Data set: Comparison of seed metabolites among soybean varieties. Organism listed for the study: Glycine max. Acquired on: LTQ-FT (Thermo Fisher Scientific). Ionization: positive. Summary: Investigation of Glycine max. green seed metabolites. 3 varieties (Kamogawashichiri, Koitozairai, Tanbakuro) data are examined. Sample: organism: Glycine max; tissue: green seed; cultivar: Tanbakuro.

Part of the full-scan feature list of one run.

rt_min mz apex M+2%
20.43 597.161 1.6e3 -
20.43 304.641 1.2e3 -
20.43 391.086 9.7e2 -
20.43 1102.579 8.2e2 -
20.47 1123.593 1.1e3 -
20.47 469.341 7.2e2 -
20.52 495.113 4.8e3 -
20.52 324.207 1.1e3 -
20.52 612.209 9.0e2 -
20.52 117.589 8.1e2 -
20.56 674.266 4.4e3 -
20.56 377.040 1.7e3 -
20.56 1102.748 1.6e3 -
20.56 1119.645 1.3e3 -
20.56 378.051 1.0e3 -
20.61 378.016 1.9e3 -
20.61 376.019 1.9e3 -
20.61 567.114 1.4e3 -
20.61 584.138 1.3e3 -
20.61 584.186 1.2e3 -
20.65 702.261 3.2e3 -
20.65 667.224 1.5e3 -
20.65 811.395 9.8e2 -
20.65 304.642 9.1e2 -
20.70 551.352 1.9e3 -
20.74 308.116 3.5e3 -
20.74 376.019 2.2e3 -
20.74 411.187 2.1e3 -
20.74 609.267 1.7e3 -
20.74 609.242 1.1e3 -
20.79 378.016 1.6e3 -
20.79 198.185 9.2e2 -
20.87 554.131 1.1e3 -
20.91 614.172 4.8e3 -
20.91 540.947 1.9e3 -
20.91 537.136 1.4e3 -
20.91 1101.825 8.2e2 -
20.96 613.141 3.6e3 -
20.96 630.167 3.0e3 -
20.96 1123.706 1.6e3 -
20.96 391.288 1.6e3 -
20.96 1118.849 8.2e2 -
21.00 266.234 1.9e3 -
21.00 810.326 1.2e3 -
21.00 611.287 1.0e3 -
21.00 376.013 7.4e2 -
21.04 540.612 2.6e3 -
21.04 810.873 2.1e3 -
21.04 376.053 8.1e2 -
21.08 610.259 1.4e3 -
21.08 1146.755 1.3e3 -
21.13 810.896 1.4e3 -
21.13 470.357 8.9e2 -
21.16 1061.973 2.1e3 -
21.16 188.016 1.2e3 -
21.20 251.549 4.5e3 -
21.20 502.608 4.0e3 -
21.20 503.064 3.4e3 -
21.20 251.547 3.2e3 -
21.20 167.703 3.1e3 -
21.20 251.567 2.5e3 -
21.20 503.053 2.4e3 -
21.20 167.708 2.3e3 -
21.20 503.165 2.0e3 -
21.20 503.157 1.9e3 -
21.20 503.039 1.9e3 -
21.20 503.171 1.8e3 -
21.20 520.155 1.5e3 -
21.20 167.701 1.5e3 -
21.20 266.228 9.8e2 -
21.23 520.145 5.2e3 -
21.23 251.551 3.9e3 -
21.23 167.703 3.4e3 -
21.23 251.562 3.4e3 -
21.23 167.706 3.2e3 -
21.23 1494.526 2.7e3 -
21.23 167.704 2.3e3 -
21.23 504.158 1.6e3 -
21.23 1104.708 1.3e3 -
21.23 380.022 1.2e3 -
21.26 1035.170 5.0e3 -
21.26 379.038 3.5e3 -
21.26 1101.614 2.1e3 -
21.26 503.161 1.8e3 -
21.26 503.185 1.2e3 -
21.26 1123.549 1.2e3 -
21.26 503.002 9.1e2 -
21.30 266.560 3.2e3 -
21.36 810.349 1.2e3 -
21.36 811.374 1.0e3 -
21.40 391.284 2.9e3 -
21.40 378.016 2.0e3 -
21.40 609.269 1.5e3 -
21.40 469.340 8.4e2 -
21.45 450.197 2.0e3 -
21.45 810.943 1.9e3 -
21.45 810.394 1.7e3 -
21.45 198.185 1.7e3 -
21.45 810.484 8.9e2 -
21.49 379.039 3.4e3 -
21.49 541.281 1.5e3 -
21.49 810.829 1.1e3 -
21.49 610.212 8.5e2 -
21.49 625.263 7.4e2 -
21.53 376.019 2.1e3 -
21.53 1107.562 2.0e3 -
21.53 379.027 8.5e2 -
21.58 538.229 3.0e3 -
21.62 450.213 5.5e3 -
21.62 450.235 4.3e3 -
21.62 433.120 3.6e3 -
21.62 607.266 1.1e3 -
21.62 1118.597 9.7e2 -
21.62 1102.585 7.8e2 -
21.65 1140.657 5.3e3 -
21.65 267.236 1.1e3 -
21.65 378.006 9.1e2 -
21.65 610.233 8.4e2 -
21.65 1123.512 8.3e2 -
21.69 1124.709 1.3e3 -
21.69 1102.536 1.0e3 -
21.74 609.266 1.9e3 -
21.74 609.242 1.3e3 -
21.74 391.292 9.7e2 -
21.78 291.098 2.6e3 -
21.78 1119.777 1.9e3 -
21.78 610.297 1.6e3 -
21.78 198.185 1.3e3 -
21.82 1101.784 1.8e3 -
21.82 1101.827 9.4e2 -
21.82 377.044 8.3e2 -
21.86 551.854 1.4e3 -
21.86 405.197 1.0e3 -
21.91 540.613 2.3e3 -
21.91 376.019 1.9e3 -
21.91 224.186 1.2e3 -
21.91 609.320 1.0e3 -
21.91 1123.769 7.4e2 -
21.95 1123.706 1.5e3 -
21.95 1119.644 1.1e3 -
21.99 460.197 2.1e3 -
21.99 460.182 1.7e3 -
21.99 1123.732 9.1e2 -
21.99 324.207 8.3e2 -
21.99 559.353 7.9e2 -
22.04 266.234 2.3e3 -
22.04 639.128 1.6e3 -
22.04 639.187 1.2e3 -
22.04 188.016 1.0e3 -
22.04 460.190 8.4e2 -
22.04 1118.856 7.8e2 -
22.08 656.182 4.3e3 -
22.08 1102.578 8.9e2 -
22.13 378.016 2.1e3 -
22.13 541.281 1.4e3 -
22.13 188.017 8.4e2 -
22.13 775.966 7.2e2 -
22.17 1139.699 1.4e3 -
22.17 610.259 1.3e3 -
22.25 811.374 1.1e3 -
22.25 1140.747 9.3e2 -
22.30 626.172 3.5e3 -
22.30 266.232 2.9e3 -
22.30 810.396 1.7e3 -
22.30 612.210 9.3e2 -
22.34 381.176 4.5e3 -
22.34 540.947 2.0e3 -
22.34 1139.615 2.0e3 -
22.34 608.272 1.2e3 -
22.34 610.212 1.0e3 -
22.34 1102.830 9.1e2 -
22.34 198.186 9.0e2 -
22.39 378.046 1.4e3 -
22.43 469.354 2.8e3 -
22.43 1140.704 1.0e3 -
22.43 378.005 7.6e2 -
22.48 379.039 4.0e3 -
22.48 1101.746 2.5e3 -
22.48 1119.818 1.4e3 -
22.48 1101.533 1.4e3 -
22.48 365.206 1.2e3 -
22.52 589.192 3.5e3 -
22.52 1123.582 2.7e3 -
22.52 973.925 2.6e3 -
22.52 974.172 2.1e3 -
22.52 378.015 2.1e3 -
22.52 810.461 1.7e3 -
22.52 1119.779 1.5e3 -
22.52 382.030 1.2e3 -
22.52 224.186 1.1e3 -
22.56 779.139 5.0e3 -
22.56 779.339 3.4e3 -
22.56 811.444 8.4e2 -
22.61 778.938 4.6e3 -
22.61 624.229 3.4e3 -
22.61 811.919 2.7e3 -
22.61 810.851 1.3e3 -
22.61 1123.707 1.2e3 -
22.61 1118.851 1.0e3 -
22.65 580.139 2.6e3 -
22.65 1119.557 2.0e3 -
22.65 376.053 1.1e3 -
22.65 1119.634 1.1e3 -
22.65 811.463 8.2e2 -
22.69 579.135 4.1e3 -
22.74 656.154 3.3e3 -
22.74 1118.813 2.6e3 -
22.74 639.176 2.4e3 -
22.74 236.184 2.3e3 -
22.74 656.214 2.2e3 -
22.74 1118.552 1.4e3 -
22.78 1118.690 3.9e3 -
22.78 621.145 3.6e3 -
22.78 415.087 3.1e3 -
22.78 639.127 2.7e3 -
22.78 249.206 2.2e3 -
22.78 433.105 1.8e3 -
22.78 1102.619 1.6e3 -
22.82 975.519 5.5e3 -
22.82 423.211 2.2e3 -
22.86 380.038 1.8e3 -
22.90 266.233 3.3e3 -
22.90 609.229 2.0e3 -
22.90 377.034 1.3e3 -
22.90 380.022 1.3e3 -
22.94 969.611 4.9e3 -
22.94 776.080 4.1e3 -
22.94 776.367 3.9e3 -
22.94 1292.234 3.8e3 -
22.94 775.679 2.9e3 -
22.94 969.298 2.6e3 -
22.94 776.003 2.0e3 -
22.94 1119.646 1.1e3 -
22.97 764.336 4.7e3 -
22.97 1494.528 3.0e3 -
23.00 511.204 4.0e3 -
23.00 609.119 2.6e3 -
23.00 810.872 1.5e3 -
23.04 1323.624 5.3e3 -
23.04 519.029 2.4e3 -
23.04 1127.127 2.0e3 -
23.04 626.188 1.6e3 -
23.04 173.039 8.3e2 -
23.07 259.546 3.5e3 -
23.07 259.560 3.3e3 -
23.07 259.548 3.2e3 -
23.07 764.937 3.0e3 -
23.07 609.160 2.8e3 -
23.07 259.544 2.8e3 -
23.07 259.562 2.8e3 -
23.07 173.035 2.2e3 -
23.07 173.032 1.2e3 -
23.10 1102.754 2.1e3 -
23.17 378.038 3.8e3 -
23.21 381.036 2.5e3 -
23.25 639.156 3.3e3 -
23.29 561.124 5.3e3 -
23.29 521.110 3.6e3 -
23.29 521.149 3.5e3 -
23.29 891.568 2.9e3 -
23.29 596.179 2.3e3 -
23.29 596.113 2.2e3 -
23.29 579.149 1.9e3 -
23.33 596.137 3.1e3 -
23.33 378.015 1.9e3 -
23.33 462.214 1.6e3 -
23.33 969.694 1.2e3 -
23.38 1248.565 4.6e3 -
23.38 624.795 2.1e3 -
23.38 540.612 2.1e3 -
23.38 378.050 1.2e3 -
23.42 1119.818 1.9e3 -
23.42 376.054 9.2e2 -
23.47 997.696 4.5e3 -
23.47 798.157 4.3e3 -
23.47 798.958 4.2e3 -
23.47 433.098 3.8e3 -
23.47 376.019 3.0e3 -
23.47 997.445 2.6e3 -
23.47 379.031 1.1e3 -
23.51 631.297 4.8e3 -
23.56 478.218 3.9e3 -
23.56 478.205 3.0e3 -
23.59 1123.677 4.3e3 -
23.59 890.797 2.9e3 -
23.59 461.202 2.7e3 -
23.59 1119.779 2.5e3 -
23.59 799.158 2.1e3 -
23.59 378.015 2.0e3 -
23.59 1139.572 1.0e3 -
23.63 536.270 4.2e3 -
23.63 1118.689 3.7e3 -
23.67 521.120 3.8e3 -
23.67 380.022 1.2e3 -
23.72 596.161 3.4e3 -
23.72 376.018 1.9e3 -
23.72 1102.618 1.5e3 -
23.76 623.315 4.2e3 -
23.76 623.775 2.6e3 -
23.81 1353.636 4.6e3 -
23.85 1333.609 5.3e3 -
23.85 1119.694 1.9e3 -
23.85 1119.637 1.5e3 -
23.85 810.394 1.4e3 -
23.85 1102.536 1.1e3 -
23.89 623.219 5.5e3 -
23.89 377.041 2.7e3 -
23.89 378.015 2.3e3 -
23.89 376.019 2.3e3 -
23.94 706.323 2.6e3 -
23.94 304.638 1.3e3 -
23.98 1338.139 3.9e3 -
23.98 1337.396 3.5e3 -
23.98 1338.720 3.5e3 -
24.02 798.570 1.5e3 -
24.02 304.634 1.2e3 -
24.07 1105.582 5.4e3 -
24.07 378.015 2.1e3 -
24.07 626.279 2.0e3 -
24.11 784.953 4.6e3 -
24.11 980.691 4.0e3 -
24.11 773.751 3.7e3 -
24.11 785.154 3.5e3 -
24.11 521.129 3.2e3 -
24.11 965.933 2.9e3 -
24.11 609.267 2.1e3 -
24.11 969.675 1.4e3 -
24.16 1101.551 5.5e3 -
24.16 784.553 5.4e3 -
24.16 784.753 5.1e3 -
24.16 966.935 5.1e3 -
24.16 966.184 4.9e3 -
24.16 773.949 3.6e3 -
24.16 772.947 3.2e3 -
24.16 625.248 9.8e2 -
24.21 980.939 5.4e3 -
24.21 773.147 4.8e3 -
24.21 975.517 2.8e3 -
24.21 785.352 1.9e3 -
24.21 773.372 1.5e3 -
24.21 198.185 1.4e3 -
24.21 666.283 1.2e3 -
24.25 667.804 1.9e3 -
24.25 811.443 1.0e3 -
24.29 236.184 3.1e3 -
24.34 479.135 5.1e3 -
24.34 966.435 5.0e3 -
24.34 945.507 4.9e3 -
24.34 479.103 4.4e3 -
24.34 1336.627 2.3e3 -
24.38 611.287 1.3e3 -
24.42 1118.775 2.6e3 -
24.42 304.641 1.4e3 -
24.46 1335.623 2.5e3 -
24.46 810.394 2.1e3 -
24.46 377.041 2.0e3 -
24.46 1118.552 1.2e3 -
24.46 198.185 1.2e3 -
24.51 554.150 3.0e3 -
24.51 810.827 1.4e3 -
24.51 610.269 1.0e3 -
24.55 959.522 2.4e3 -
24.55 236.184 2.4e3 -
24.55 378.016 2.3e3 -
24.55 540.612 2.0e3 -
24.55 382.029 9.4e2 -
24.63 1101.537 2.1e3 -
24.63 1008.711 1.9e3 -
24.63 810.326 1.7e3 -
24.63 1118.598 9.5e2 -
24.68 811.920 3.0e3 -
24.68 235.177 2.4e3 -
24.68 807.169 2.2e3 -
24.68 807.770 2.1e3 -
24.68 1009.463 1.8e3 -
24.73 775.742 2.8e3 -
24.73 784.955 2.4e3 -
24.73 625.295 2.3e3 -
24.73 1104.708 1.6e3 -
24.73 811.374 1.1e3 -
24.77 807.369 2.3e3 -
24.77 1101.610 1.5e3 -
24.77 810.483 1.1e3 -
24.81 507.113 3.7e3 -
24.85 1191.581 3.9e3 -
24.85 1008.961 3.6e3 -
24.85 391.286 1.6e3 -
24.85 378.052 8.7e2 -
24.90 224.186 4.1e3 -
24.90 1091.652 3.9e3 -
24.90 1091.483 3.0e3 -
24.90 1185.535 2.9e3 -
24.90 811.464 8.9e2 -
24.90 405.203 8.8e2 -
24.94 1091.610 4.2e3 -
24.94 380.039 1.4e3 -
24.94 267.236 8.9e2 -
24.94 1140.614 8.4e2 -
24.99 874.408 5.2e3 -
24.99 505.117 2.7e3 -
